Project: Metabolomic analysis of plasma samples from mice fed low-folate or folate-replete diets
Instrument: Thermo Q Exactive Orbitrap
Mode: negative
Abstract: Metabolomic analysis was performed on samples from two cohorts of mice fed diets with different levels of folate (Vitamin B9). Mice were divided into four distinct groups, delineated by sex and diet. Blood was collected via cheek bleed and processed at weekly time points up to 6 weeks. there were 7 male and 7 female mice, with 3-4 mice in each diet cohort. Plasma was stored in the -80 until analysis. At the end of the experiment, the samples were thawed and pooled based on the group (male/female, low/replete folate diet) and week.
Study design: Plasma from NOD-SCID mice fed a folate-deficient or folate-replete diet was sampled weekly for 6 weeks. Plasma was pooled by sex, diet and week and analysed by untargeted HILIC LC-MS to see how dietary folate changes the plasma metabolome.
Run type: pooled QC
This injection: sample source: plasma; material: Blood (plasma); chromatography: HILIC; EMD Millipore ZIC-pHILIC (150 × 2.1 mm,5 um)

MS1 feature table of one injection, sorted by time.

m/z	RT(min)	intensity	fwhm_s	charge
292.958	5.75	4.4e4	11	-
386.183	5.75	3.5e4	22	-
172.098	5.75	3.2e4	30	-
174.962	5.75	3.1e4	8	-
184.098	5.75	2.8e4	38	-
125.900	5.77	1.5e5	13	-
335.903	5.77	1.1e5	110	-
262.990	5.77	1.0e5	14	-
71.014	5.77	9.9e4	15	-
337.899	5.77	9.6e4	46	-
365.968	5.77	9.2e4	16	-
290.182	5.77	9.2e4	18	-
205.868	5.77	8.0e4	57	-
136.101	5.77	7.3e4	14	-
130.083	5.77	6.2e4	19	-
177.092	5.77	4.9e4	21	-
443.945	5.77	4.5e4	9	-
116.960	5.77	4.2e4	250	-
89.002	5.79	2.5e5	16	-
89.029	5.79	1.4e5	18	-
89.034	5.79	1.2e5	15	-
201.058	5.79	1.2e5	11	-
290.983	5.79	1.2e5	12	-
134.973	5.79	8.6e4	66	-
470.010	5.79	8.1e4	132	-
291.090	5.79	6.6e4	12	-
338.896	5.79	6.5e4	49	-
226.969	5.79	5.4e4	18	-
122.072	5.79	3.8e4	13	-
172.018	5.79	2.8e4	11	-
89.016	5.81	1.1e5	13	-
341.176	5.81	1.1e5	21	-
330.943	5.81	8.6e4	15	-
285.800	5.81	6.3e4	30	-
312.012	5.81	5.8e4	64	-
148.991	5.81	4.7e4	14	-
132.092	5.81	4.2e4	13	-
188.093	5.81	3.3e4	13	-
303.234	5.81	2.8e4	19	-
188.940	5.83	8.5e4	67	-
211.009	5.83	5.9e4	15	-
380.863	5.83	5.8e4	6	-
95.025	5.83	5.3e4	37	-
107.050	5.83	5.1e4	11	-
237.005	5.83	4.6e4	19	-
219.181	5.83	4.1e4	7	-
181.087	5.83	4.0e4	5	-
89.030	5.85	1.2e5	15	-
301.057	5.85	7.6e4	20	-
243.124	5.85	7.1e4	21	-
223.134	5.85	3.1e4	129	-
887.566	5.85	3.1e4	7	-
140.036	5.85	2.4e4	27	-
216.831	5.87	1.1e5	184	-
298.990	5.87	4.8e4	20	-
223.040	5.87	3.8e4	11	-
93.019	5.87	3.3e4	8	-
239.093	5.87	3.3e4	14	-
209.828	5.87	3.2e4	141	-
146.046	5.89	5.4e4	9	-
167.054	5.89	3.5e4	19	-
241.145	5.89	3.1e4	5	-
91.040	5.89	2.8e4	17	-
185.869	5.91	4.0e4	38	-
244.906	5.91	3.3e4	21	-
359.881	5.91	2.9e4	12	-
150.002	5.91	2.7e4	55	-
73.030	5.93	1.0e5	28	-
194.046	5.93	9.2e4	21	-
821.577	5.93	3.1e4	16	-
219.940	5.93	3.0e4	26	-
159.887	5.95	8.5e4	12	-
215.065	5.95	5.7e4	13	-
251.032	5.95	4.4e4	12	-
135.971	5.95	3.7e4	51	-
120.057	5.95	2.6e4	11	-
313.932	5.97	1.9e5	13	-
161.885	5.97	4.1e4	13	-
150.921	5.97	3.5e4	13	-
314.931	5.97	3.4e4	11	-
166.047	5.97	2.8e4	17	-
186.906	5.97	2.7e4	7	-
343.900	5.97	2.7e4	8	-
295.921	5.97	2.5e4	10	-
100.004	5.97	2.2e4	18	-
235.954	5.99	2.1e5	14	-
146.966	5.99	1.3e5	7	-
273.077	5.99	8.6e4	10	-
339.928	5.99	3.7e4	11	-
270.102	5.99	3.1e4	16	-
200.105	5.99	2.6e4	16	-
236.954	6.01	3.2e4	11	-
94.978	6.03	3.0e4	20	-
152.003	6.07	2.2e5	16	-
166.048	6.09	2.6e4	21	-
290.182	6.11	4.0e4	13	-
248.059	6.11	3.1e4	21	-
324.073	6.11	3.0e4	20	-
334.028	6.13	6.5e4	11	-
269.126	6.13	5.5e4	17	-
